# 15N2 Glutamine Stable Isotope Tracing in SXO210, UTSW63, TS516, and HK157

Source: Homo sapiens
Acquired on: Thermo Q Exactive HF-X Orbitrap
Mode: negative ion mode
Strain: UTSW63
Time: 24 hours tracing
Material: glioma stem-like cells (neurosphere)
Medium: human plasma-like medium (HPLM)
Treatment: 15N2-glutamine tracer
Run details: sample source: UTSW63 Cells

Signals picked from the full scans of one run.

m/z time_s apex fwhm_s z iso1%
270.942 782 2.7e4 50 - -
236.870 782 2.7e4 48 - -
494.866 783 3.8e4 127 - -
194.956 784 3.5e4 15 - -
654.846 784 2.7e4 42 - -
217.029 786 2.5e5 43 1 11
165.040 786 3.6e4 61 - -
133.004 786 3.2e4 67 - -
164.035 787 3.9e4 142 - -
187.097 787 3.8e4 183 - -
118.009 787 3.5e4 136 - -
164.994 788 3.2e4 48 - -
194.910 789 5.1e4 29 - -
94.998 789 3.2e4 15 - -
240.904 789 3.1e4 36 - -
174.992 790 5.6e4 195 - -
200.912 791 8.7e4 143 - -
85.004 791 4.3e4 58 - -
292.916 791 3.9e4 33 - -
194.855 791 3.6e4 86 - -
121.039 791 3.4e4 40 - -
140.035 791 2.9e4 6 - -
224.806 793 5.7e4 19 - -
96.977 793 5.0e4 23 - -
101.024 794 3.2e5 7 - -
223.020 794 1.0e5 251 - -
313.931 794 8.0e4 136 - -
466.869 794 3.0e4 20 - -
414.888 794 3.0e4 19 - -
129.030 794 2.7e4 67 - -
134.047 795 9.2e4 132 - -
371.880 795 5.5e4 21 - -
116.952 795 3.5e4 64 - -
94.982 795 3.1e4 8 - -
113.035 795 2.6e4 48 - -
178.972 796 4.7e4 7 - -
644.818 796 2.9e4 8 - -
141.020 796 2.9e4 8 - -
410.987 797 3.1e4 43 - -
345.015 797 2.9e4 105 - -
116.905 798 3.3e4 26 - -
191.023 798 2.8e4 20 - -
236.870 798 2.8e4 13 - -
155.037 800 3.7e4 37 - -
181.072 800 3.4e4 81 - -
115.015 801 2.9e4 29 - -
99.926 801 2.6e4 35 - -
572.843 802 8.6e4 112 - -
196.065 802 3.0e4 48 - -
287.911 802 2.8e4 28 - -
352.997 802 2.7e4 23 - -
210.931 803 2.1e5 139 - -
131.082 803 5.1e4 26 - -
121.004 803 2.7e4 18 - -
370.881 804 2.0e5 173 - -
412.862 804 5.5e4 98 - -
255.107 804 5.5e4 25 - -
173.104 805 2.1e5 23 1 8
510.876 805 4.7e4 93 - -
126.905 805 3.2e4 123 - -
102.056 805 2.8e4 5 - -
96.977 807 4.6e4 14 - -
90.010 807 3.2e4 152 - -
144.066 807 2.9e4 13 - -
269.212 807 2.8e4 12 - -
194.956 808 3.7e4 84 - -
238.892 808 3.3e4 16 - -
121.039 808 3.0e4 13 - -
193.026 808 2.7e4 9 - -
178.903 809 3.0e4 35 - -
146.024 809 2.9e4 40 - -
173.970 809 2.8e4 15 - -
101.042 810 3.7e4 121 - -
94.963 810 3.3e4 86 - -
119.011 811 5.7e4 75 - -
178.972 811 4.6e4 14 - -
185.082 811 3.9e4 68 - -
127.040 811 3.2e4 21 - -
400.924 811 2.7e4 25 - -
409.898 812 3.0e4 85 - -
85.999 812 2.8e4 16 - -
490.840 814 6.3e4 143 - -
309.170 814 4.7e4 140 - -
456.857 814 3.5e4 77 - -
194.957 814 3.2e4 60 - -
76.970 815 1.0e5 5 - -
194.909 815 5.8e4 13 - -
154.965 815 4.1e4 44 - -
141.019 815 3.9e4 16 - -
114.056 815 2.9e4 50 - -
72.009 815 2.9e4 58 - -
433.015 815 2.7e4 15 - -
288.909 816 5.7e4 127 - -
173.000 816 3.7e4 88 - -
248.057 817 2.8e4 56 - -
174.947 817 2.8e4 12 - -
556.869 818 7.5e4 72 - -
96.977 818 4.1e4 8 - -
144.030 818 3.1e4 84 - -
199.134 818 3.0e4 73 - -
